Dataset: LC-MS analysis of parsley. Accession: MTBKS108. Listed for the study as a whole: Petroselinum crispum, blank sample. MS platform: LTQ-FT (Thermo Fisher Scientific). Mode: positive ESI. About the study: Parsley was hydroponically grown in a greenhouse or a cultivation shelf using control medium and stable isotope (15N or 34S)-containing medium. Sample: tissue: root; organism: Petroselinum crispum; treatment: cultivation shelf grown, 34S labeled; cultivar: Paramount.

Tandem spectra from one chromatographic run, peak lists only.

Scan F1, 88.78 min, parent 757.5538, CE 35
(479.4531 44)
(480.1908 13)
(497.3975 100)
(501.5275 93)
(502.6912 21)
(523.5526 13)
(536.6813 29)
(607.4421 15)
(711.7507 14)
(740.5991 22)

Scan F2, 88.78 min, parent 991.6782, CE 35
(478.4352 44)
(479.5429 8)
(496.3757 100)
(497.3811 27)
(510.5046 10)
(599.2905 9)
(600.5267 2)

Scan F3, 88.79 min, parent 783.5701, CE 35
(454.2848 52)
(503.5270 41)
(579.4383 64)
(600.6483 41)
(645.8904 44)
(725.4516 71)
(740.1799 46)
(761.2450 42)
(765.5467 66)
(766.5835 100)

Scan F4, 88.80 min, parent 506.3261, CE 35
(334.3975 4)
(363.3994 2)
(365.3256 78)
(419.0805 4)
(445.0674 5)
(447.2087 2)
(475.2433 25)
(488.3058 100)
(497.7603 3)

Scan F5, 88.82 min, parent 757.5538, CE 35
(479.5381 98)
(497.5574 97)
(498.5708 50)
(501.5701 100)
(519.4823 15)
(600.7569 16)
(704.2682 24)
(739.3732 15)
(740.6332 48)
(742.9950 15)

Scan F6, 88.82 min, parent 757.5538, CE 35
(398.4378 25)
(429.3409 35)
(463.2477 28)
(478.5325 25)
(502.5979 68)
(503.8041 78)
(514.2871 36)
(723.4527 38)
(740.3987 57)
(741.4852 100)

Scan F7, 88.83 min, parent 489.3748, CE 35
(275.1280 16)
(361.3779 36)
(363.3345 17)
(373.2587 19)
(375.3722 28)
(390.0236 41)
(391.2548 53)
(405.4326 16)
(433.4740 17)
(471.4651 100)

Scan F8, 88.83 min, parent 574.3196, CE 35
(182.1015 9)
(184.9496 6)
(202.9457 3)
(244.0871 6)
(262.0222 100)
(478.4607 4)
(555.2845 4)
(556.4121 22)

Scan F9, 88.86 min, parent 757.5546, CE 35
(430.1834 37)
(477.4922 37)
(498.4732 100)
(502.2817 44)
(504.1866 39)
(683.6285 37)
(731.5943 35)
(737.3022 50)
(741.4483 53)
(742.6895 43)

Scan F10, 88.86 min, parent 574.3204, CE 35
(182.1444 8)
(184.9954 7)
(202.9607 3)
(244.1338 10)
(262.0262 100)
(478.4520 3)
(555.6893 5)
(556.5106 24)

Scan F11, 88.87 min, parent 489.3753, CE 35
(333.3360 34)
(361.4338 61)
(373.3871 27)
(389.8012 34)
(391.4550 74)
(403.4670 34)
(405.2298 39)
(433.3504 51)
(461.4953 44)
(471.5324 100)

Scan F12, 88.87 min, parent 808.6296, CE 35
(313.2982 8)
(419.3755 12)
(478.3644 4)
(496.4282 100)

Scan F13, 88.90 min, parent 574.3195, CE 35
(182.0770 10)
(184.9292 7)
(203.0238 4)
(244.0411 6)
(262.0861 100)
(313.3519 4)
(556.3807 28)

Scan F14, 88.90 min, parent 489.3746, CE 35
(345.2195 29)
(347.3239 23)
(349.1118 25)
(361.2779 32)
(363.4327 36)
(391.2775 50)
(405.3932 28)
(461.4583 50)
(471.4086 100)
(474.3716 39)

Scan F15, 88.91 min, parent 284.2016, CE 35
(129.9662 21)
(156.0075 38)
(157.0147 100)
(186.0301 21)
(199.1055 19)
(200.0933 27)
(242.1522 15)
(254.2621 14)
(256.2416 92)
(266.1078 21)

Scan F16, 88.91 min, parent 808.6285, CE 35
(419.4135 12)
(496.4251 100)
(790.8263 3)

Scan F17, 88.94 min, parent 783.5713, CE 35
(383.2694 38)
(503.3521 88)
(505.4445 100)
(517.3155 72)
(579.2505 37)
(655.5354 40)
(657.5735 39)
(762.8633 40)
(764.5525 88)
(765.6662 72)

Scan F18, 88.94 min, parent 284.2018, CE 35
(130.0381 22)
(156.0413 32)
(156.9912 100)
(186.1163 22)
(199.0650 20)
(200.1554 32)
(242.2402 16)
(254.2090 18)
(256.2242 92)
(266.3141 17)

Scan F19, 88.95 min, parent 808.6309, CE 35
(313.3727 4)
(419.4044 10)
(437.3957 2)
(496.5241 100)
(790.5948 3)

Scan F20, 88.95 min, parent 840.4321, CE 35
(531.4026 20)
(608.3098 5)
(679.3995 38)
(693.5529 18)
(711.3350 100)
(765.4195 23)
(779.5100 5)
(796.1908 2)
(808.4880 3)
(822.5580 10)

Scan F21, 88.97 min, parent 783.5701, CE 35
(503.3901 100)
(519.5466 85)
(592.8067 73)
(621.8819 62)
(654.9931 78)
(702.5198 73)
(709.6551 96)
(712.9611 70)
(739.5539 70)
(765.3577 80)

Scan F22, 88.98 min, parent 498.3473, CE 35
(183.9920 26)
(184.9707 8)
(479.3957 100)
(480.4241 16)

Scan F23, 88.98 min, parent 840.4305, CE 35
(489.4337 4)
(531.4993 22)
(608.3859 5)
(678.9174 5)
(679.6073 36)
(693.5135 16)
(711.3264 100)
(765.5028 25)
(808.3846 6)
(822.6445 9)

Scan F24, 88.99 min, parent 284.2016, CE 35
(129.9663 22)
(155.9179 31)
(156.9715 93)
(186.0933 18)
(199.1519 16)
(200.1655 34)
(242.2128 24)
(254.2098 19)
(256.2380 100)
(266.2193 18)

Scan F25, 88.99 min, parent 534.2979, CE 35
(392.2749 14)
(461.1951 14)
(474.7059 12)
(475.3672 100)
(477.2583 10)
(485.3866 15)
(493.4350 9)
(504.8538 16)
(511.3171 13)
(516.4479 46)

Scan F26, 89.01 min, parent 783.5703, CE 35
(501.6819 84)
(505.4328 100)
(579.3505 64)
(611.3989 53)
(651.0888 56)
(668.7369 34)
(703.5955 39)
(736.1323 36)
(764.5097 54)
(765.4830 65)

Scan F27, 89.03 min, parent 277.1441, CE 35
(82.9113 100)
(193.1284 4)
(195.1223 28)
(201.0280 5)
(221.0552 4)
(231.1437 8)
(235.1519 49)
(236.0606 4)
(241.1173 6)
(259.2170 22)

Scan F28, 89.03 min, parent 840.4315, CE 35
(489.4805 3)
(531.4305 21)
(608.4598 4)
(678.8521 5)
(679.5292 30)
(693.4517 20)
(711.3357 100)
(765.4788 23)
(779.5230 3)
(822.4706 8)

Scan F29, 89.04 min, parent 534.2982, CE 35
(184.1714 9)
(291.3476 7)
(377.8202 6)
(475.1989 100)
(475.9945 6)
(477.1287 7)
(497.3903 6)
(515.6290 6)
(516.4456 29)
(524.7545 6)

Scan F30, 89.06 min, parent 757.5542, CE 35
(379.0842 8)
(479.4539 53)
(497.4245 41)
(499.4153 11)
(501.4622 100)
(539.6040 8)
(627.4777 14)
(643.6772 17)
(715.9622 11)
(739.2360 49)

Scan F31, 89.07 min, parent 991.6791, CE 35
(478.4161 39)
(496.4373 100)
(510.4895 7)
(599.4548 9)
(932.4530 2)

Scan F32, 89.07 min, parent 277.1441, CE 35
(82.8813 100)
(136.9933 9)
(174.9199 5)
(194.9449 12)
(203.0494 11)
(221.2300 8)
(231.2231 13)
(235.1897 90)
(239.2366 6)
(268.0413 10)

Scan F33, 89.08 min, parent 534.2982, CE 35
(153.8054 4)
(230.0212 6)
(259.0920 4)
(284.7007 6)
(340.3614 5)
(475.2999 100)
(491.0147 5)
(504.7859 4)
(515.4335 7)
(516.4963 36)

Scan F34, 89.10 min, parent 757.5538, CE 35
(473.2048 9)
(479.5397 28)
(497.4359 29)
(501.2924 100)
(502.4101 13)
(507.2731 16)
(598.7065 15)
(669.3771 10)
(725.8765 15)
(738.2405 17)

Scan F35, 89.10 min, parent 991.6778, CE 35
(478.3793 41)
(496.3799 100)
(510.4067 7)
(599.3511 10)

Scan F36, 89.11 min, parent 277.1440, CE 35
(82.8768 100)
(165.1517 9)
(195.1501 13)
(203.1445 8)
(219.2632 8)
(221.1433 12)
(231.2145 11)
(235.2733 94)
(241.2009 13)
(259.2048 48)

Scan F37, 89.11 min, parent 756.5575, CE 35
(470.4459 63)
(614.3511 63)
(667.7477 50)
(683.4412 60)
(693.2990 50)
(695.3245 50)
(710.3893 46)
(713.6791 43)
(719.5190 75)
(738.6280 100)

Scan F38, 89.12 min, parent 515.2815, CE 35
(401.3017 41)
(403.3221 26)
(415.2853 100)
(416.2809 96)
(431.3686 62)
(432.8182 35)
(433.4625 46)
(485.8773 52)
(487.4727 37)
(497.0765 29)

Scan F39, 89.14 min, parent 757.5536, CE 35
(465.4587 26)
(479.4668 88)
(497.5656 78)
(501.5323 100)
(613.5453 39)
(697.4955 25)
(699.5921 27)
(712.4459 25)
(738.5170 94)
(739.2945 38)

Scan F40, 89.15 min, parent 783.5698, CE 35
(519.5568 24)
(521.5289 40)
(523.7574 33)
(579.5231 50)
(614.3691 24)
(703.0466 27)
(727.4125 24)
(728.7341 30)
(765.6609 18)
(766.5841 100)

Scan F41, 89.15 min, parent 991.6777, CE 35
(478.4753 40)
(496.4644 100)
(510.4520 6)
(599.4333 13)

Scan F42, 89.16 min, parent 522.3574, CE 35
(184.0391 100)
(337.3167 5)
(478.5485 2)
(504.4221 62)

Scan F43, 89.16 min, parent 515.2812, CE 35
(289.1451 21)
(401.2519 43)
(403.3497 35)
(405.3766 21)
(415.3964 40)
(416.3287 89)
(417.4760 29)
(431.3060 64)
(433.3478 100)
(485.9653 22)

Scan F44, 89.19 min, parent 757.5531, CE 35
(280.9860 18)
(430.3038 13)
(479.5536 39)
(497.5460 84)
(498.6052 18)
(501.3941 100)
(628.6634 11)
(666.1911 13)
(669.1152 13)
(740.4438 16)

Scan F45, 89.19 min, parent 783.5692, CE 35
(455.0703 58)
(501.3511 100)
(506.0863 46)
(521.5039 84)
(580.2010 67)
(642.3660 41)
(723.3276 84)
(748.8582 57)
(766.5106 53)
(767.4625 57)

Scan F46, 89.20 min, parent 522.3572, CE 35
(184.0146 100)
(504.5093 75)

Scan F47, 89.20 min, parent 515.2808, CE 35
(303.2053 22)
(385.2631 23)
(401.3063 48)
(403.3471 54)
(415.2805 75)
(416.4039 100)
(417.3756 22)
(431.3478 45)
(433.3533 93)
(487.3264 37)

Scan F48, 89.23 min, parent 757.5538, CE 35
(281.1932 56)
(327.0870 11)
(497.5139 73)
(498.2910 29)
(501.5023 100)
(573.5656 29)
(680.4485 11)
(708.5915 13)
(721.8780 16)
(739.5341 46)

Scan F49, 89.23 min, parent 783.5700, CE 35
(397.3619 26)
(501.4811 63)
(506.5123 26)
(522.4114 27)
(553.4798 25)
(579.6672 29)
(611.3512 31)
(650.6739 30)
(765.4254 39)
(766.2856 100)

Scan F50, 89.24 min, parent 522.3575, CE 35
(184.0596 100)
(337.3027 3)
(504.4406 66)

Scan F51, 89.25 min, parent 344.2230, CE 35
(186.1422 27)
(204.0318 28)
(206.0323 57)
(232.0929 30)
(244.0722 100)
(245.1877 25)
(246.1170 71)
(260.1758 39)
(284.2781 26)
(325.2829 33)

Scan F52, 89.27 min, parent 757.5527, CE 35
(281.2308 31)
(429.1600 23)
(478.8745 18)
(479.4792 26)
(495.3207 16)
(497.4524 100)
(501.3557 87)
(662.0667 17)
(721.5873 13)
(748.9868 17)

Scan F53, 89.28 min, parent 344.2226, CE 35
(186.1217 24)
(204.1490 26)
(206.1146 48)
(232.1027 30)
(244.0631 100)
(246.0957 73)
(260.0724 37)
(284.2441 27)
(325.2582 25)
(326.2668 19)

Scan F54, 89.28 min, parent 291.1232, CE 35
(150.0435 49)
(164.0524 15)
(176.0342 15)
(193.0354 11)
(209.0389 100)
(235.1810 19)
(248.9180 11)
(263.1598 14)
(272.2519 16)
(273.2054 23)

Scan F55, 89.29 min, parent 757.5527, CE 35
(281.0887 30)
(313.2469 40)
(498.6018 24)
(501.5859 40)
(502.5221 57)
(599.6833 33)
(647.4781 28)
(679.4681 30)
(741.1319 100)
(742.3094 68)

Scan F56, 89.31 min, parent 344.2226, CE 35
(186.1429 25)
(204.1441 23)
(206.1364 46)
(232.0883 24)
(244.0779 100)
(245.0862 19)
(246.1184 59)
(260.2525 32)
(284.1989 27)
(325.2917 26)

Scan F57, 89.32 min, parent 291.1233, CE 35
(109.9578 9)
(149.9329 57)
(164.0528 20)
(176.1438 19)
(193.1261 9)
(209.0951 100)
(231.1452 10)
(235.2091 20)
(263.2261 13)
(273.2530 24)

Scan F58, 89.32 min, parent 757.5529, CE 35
(281.0400 100)
(282.0647 23)
(331.2683 21)
(449.4684 21)
(496.4369 38)
(497.4681 28)
(502.2186 93)
(508.2512 29)
(693.0616 27)
(715.7294 35)

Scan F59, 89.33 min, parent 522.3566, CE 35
(183.9959 100)
(185.0580 25)
(505.4338 55)

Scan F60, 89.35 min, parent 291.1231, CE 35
(149.9493 53)
(164.0581 21)
(176.1175 15)
(209.0944 100)
(231.0915 10)
(235.1163 17)
(249.1720 9)
(263.1849 11)
(272.2351 27)
(273.1793 25)

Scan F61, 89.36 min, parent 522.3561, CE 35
(184.0101 100)
(184.9955 14)
(504.4932 35)
(505.4226 41)

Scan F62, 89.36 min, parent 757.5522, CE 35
(282.2175 52)
(328.0829 26)
(424.5023 26)
(498.4418 43)
(501.5230 31)
(502.6122 49)
(515.9298 28)
(715.4462 62)
(740.9566 100)
(741.7562 37)

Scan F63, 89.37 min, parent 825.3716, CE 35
(271.0777 100)
(313.2073 3)
(351.1455 2)
(675.3279 5)
(693.3948 70)
(806.5483 3)
(807.3706 2)

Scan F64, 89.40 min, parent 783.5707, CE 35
(501.3913 24)
(505.3624 20)
(521.2726 27)
(547.5788 16)
(579.5009 62)
(641.3588 17)
(751.4158 21)
(759.3926 29)
(764.6467 100)
(765.5258 33)

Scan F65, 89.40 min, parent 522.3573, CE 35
(183.9726 100)
(185.0259 16)
(504.4124 24)
(505.4681 59)

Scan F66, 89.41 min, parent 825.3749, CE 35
(271.0636 100)
(379.2255 3)
(403.3647 4)
(675.5654 9)
(693.3452 73)
(765.4385 2)
(806.4435 5)
(807.3842 5)

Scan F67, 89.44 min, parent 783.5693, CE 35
(343.4187 29)
(487.1996 21)
(499.4839 33)
(501.5284 33)
(503.5597 63)
(519.6252 30)
(579.4382 100)
(717.3206 34)
(765.0988 62)
(765.7701 72)

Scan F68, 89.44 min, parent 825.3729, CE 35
(271.1667 100)
(313.2202 3)
(675.3368 11)
(693.3547 79)
(695.2547 4)
(806.3964 5)

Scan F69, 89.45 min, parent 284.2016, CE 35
(129.9304 28)
(156.0090 35)
(156.9784 94)
(186.0813 19)
(199.0907 20)
(200.1756 35)
(242.2074 16)
(248.2307 23)
(256.1839 100)
(266.2098 45)

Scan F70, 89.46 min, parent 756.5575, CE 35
(363.1562 79)
(390.4360 58)
(519.0656 51)
(537.8898 57)
(647.7296 50)
(691.4468 57)
(714.1553 72)
(720.5352 100)
(737.6568 54)
(738.2983 72)

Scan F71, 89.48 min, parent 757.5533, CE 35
(479.6732 13)
(497.5237 45)
(501.4413 100)
(521.3701 7)
(573.6466 21)
(613.5197 12)
(615.6559 8)
(621.5377 10)
(695.0831 7)
(738.3162 18)

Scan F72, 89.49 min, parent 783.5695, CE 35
(501.5093 24)
(503.4443 42)
(551.5020 24)
(552.2752 33)
(553.3080 52)
(579.4840 100)
(681.1403 23)
(747.9128 23)
(763.8061 24)
(764.4660 26)

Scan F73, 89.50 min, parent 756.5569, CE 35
(358.0281 42)
(572.9120 44)
(587.5358 49)
(613.6506 100)
(614.6276 44)
(681.6439 44)
(713.6543 53)
(714.3814 44)
(737.6813 81)
(738.5175 65)

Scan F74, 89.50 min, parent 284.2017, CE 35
(130.0703 21)
(155.9122 34)
(156.9571 91)
(186.0350 21)
(199.0441 21)
(200.1029 32)
(242.1949 17)
(248.2275 24)
(256.3135 100)
(266.2502 48)

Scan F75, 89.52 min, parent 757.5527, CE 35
(317.9550 12)
(479.5544 20)
(497.3794 53)
(501.5207 100)
(541.3450 10)
(609.9030 11)
(645.1696 16)
(698.2829 18)
(738.4172 10)
(743.0029 12)

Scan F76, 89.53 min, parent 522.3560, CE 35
(184.0805 100)
(185.1015 34)
(186.0275 15)
(505.4160 44)
(506.4954 53)
(514.8696 5)

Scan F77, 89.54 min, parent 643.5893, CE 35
(226.9911 11)
(235.1615 11)
(247.1617 14)
(337.2457 10)
(504.7162 13)
(572.5046 10)
(573.4379 19)
(593.2228 15)
(625.3849 100)
(626.2391 10)

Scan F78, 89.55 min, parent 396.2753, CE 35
(146.8657 11)
(159.1175 11)
(259.2180 55)
(277.2549 89)
(350.3318 16)
(360.8985 14)
(364.9603 11)
(368.3012 15)
(378.0837 55)
(378.7740 100)

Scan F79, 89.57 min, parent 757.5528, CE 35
(226.1114 14)
(497.3709 74)
(501.5795 100)
(614.6933 18)
(623.4600 15)
(659.8250 15)
(697.6707 15)
(711.4673 15)
(738.7424 40)
(739.4286 78)

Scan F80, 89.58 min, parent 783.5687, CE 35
(405.4197 45)
(416.4885 26)
(503.3630 100)
(505.2845 29)
(523.3563 62)
(579.2834 71)
(668.0185 36)
(687.5997 45)
(740.5051 25)
(766.3375 32)

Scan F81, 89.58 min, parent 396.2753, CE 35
(241.2525 15)
(259.0430 31)
(274.1899 8)
(277.1647 100)
(323.2037 8)
(343.4100 7)
(355.0442 7)
(361.3214 12)
(377.8065 51)
(379.2632 20)

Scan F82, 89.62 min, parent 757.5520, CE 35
(281.0914 73)
(341.1628 16)
(357.6960 15)
(428.9628 29)
(479.4942 70)
(497.4647 96)
(501.4442 96)
(502.6099 25)
(739.3749 38)
(740.3886 100)

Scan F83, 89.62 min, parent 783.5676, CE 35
(357.1769 46)
(395.1916 77)
(410.4980 49)
(443.0695 57)
(501.4190 77)
(503.4816 69)
(519.5220 89)
(521.7235 100)
(740.4520 63)
(766.3668 63)

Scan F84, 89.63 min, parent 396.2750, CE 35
(177.0238 7)
(188.9872 11)
(217.2520 8)
(259.0210 57)
(277.2108 100)
(350.3530 11)
(361.0655 7)
(377.2642 14)
(378.1299 63)
(378.9283 89)

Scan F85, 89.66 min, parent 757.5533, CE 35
(281.1454 66)
(297.2490 9)
(341.1929 13)
(479.4240 29)
(497.4708 84)
(501.3113 100)
(502.9700 10)
(626.1612 11)
(683.2121 27)
(740.5346 13)

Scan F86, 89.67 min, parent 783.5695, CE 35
(477.2695 46)
(505.3862 100)
(519.2642 93)
(521.4558 54)
(553.1174 92)
(579.3988 80)
(603.6749 39)
(655.6491 61)
(755.6476 46)
(756.4548 76)

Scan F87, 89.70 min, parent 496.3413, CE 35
(183.9578 34)
(478.4602 100)

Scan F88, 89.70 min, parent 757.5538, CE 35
(281.0674 54)
(341.1371 27)
(416.5059 14)
(479.5110 64)
(497.4846 53)
(501.4955 100)
(502.8704 43)
(721.0052 14)
(739.5192 19)
(741.6684 14)

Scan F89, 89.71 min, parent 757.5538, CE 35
(250.0939 51)
(282.1102 42)
(501.5308 55)
(502.5145 100)
(519.7095 50)
(677.1295 28)
(686.0341 45)
(692.2186 28)
(715.5803 33)
(740.6855 48)

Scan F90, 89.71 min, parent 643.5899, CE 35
(230.9144 17)
(299.1102 27)
(353.3356 27)
(401.4382 13)
(527.1362 14)
(527.7659 19)
(540.4280 22)
(541.4153 22)
(625.3512 100)
(626.1667 15)

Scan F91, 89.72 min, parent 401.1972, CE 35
(122.9309 36)
(150.9684 13)
(168.9487 100)
(185.0496 15)
(212.9353 11)
(301.2431 26)
(313.3568 21)
(317.1699 11)
(382.4084 13)
(383.3014 33)

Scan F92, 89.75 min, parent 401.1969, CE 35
(122.9579 35)
(169.0277 100)
(174.9820 13)
(184.8974 17)
(212.9327 10)
(215.2205 10)
(301.2334 10)
(313.2682 22)
(339.1815 11)
(383.3189 17)

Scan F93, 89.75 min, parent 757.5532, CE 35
(281.1689 62)
(342.0212 17)
(480.3647 22)
(498.4568 59)
(502.6115 38)
(671.7234 17)
(713.4033 23)
(736.1584 21)
(740.5025 100)
(741.7656 57)

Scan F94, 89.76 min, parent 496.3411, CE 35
(183.9967 49)
(185.0713 6)
(441.3562 2)
(478.4078 65)
(479.4235 100)

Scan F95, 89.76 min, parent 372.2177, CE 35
(141.9227 13)
(184.0549 100)
(326.1234 3)

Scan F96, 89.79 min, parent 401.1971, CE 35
(123.0020 33)
(151.0183 10)
(169.0171 100)
(175.0122 7)
(185.0297 16)
(212.9339 11)
(215.1309 8)
(313.2504 21)
(339.3377 14)
(383.2706 22)

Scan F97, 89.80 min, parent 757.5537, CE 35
(265.0020 34)
(281.0406 48)
(282.3352 41)
(430.1633 27)
(604.5582 27)
(607.3071 39)
(722.5945 28)
(740.6773 34)
(741.5198 100)
(742.2975 40)

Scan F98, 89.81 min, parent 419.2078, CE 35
(168.9808 38)
(212.8978 23)
(230.8452 77)
(239.2441 5)
(275.0650 8)
(345.1724 6)
(359.1905 16)
(363.2301 30)
(400.4761 26)
(401.2842 100)

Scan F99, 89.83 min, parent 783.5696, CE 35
(315.1347 22)
(503.3420 22)
(521.2895 22)
(531.3666 33)
(549.4075 22)
(579.3755 25)
(661.4661 26)
(739.4633 58)
(764.4062 29)
(765.4830 100)

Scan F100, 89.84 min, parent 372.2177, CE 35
(141.9700 13)
(183.9641 100)
(354.4023 2)
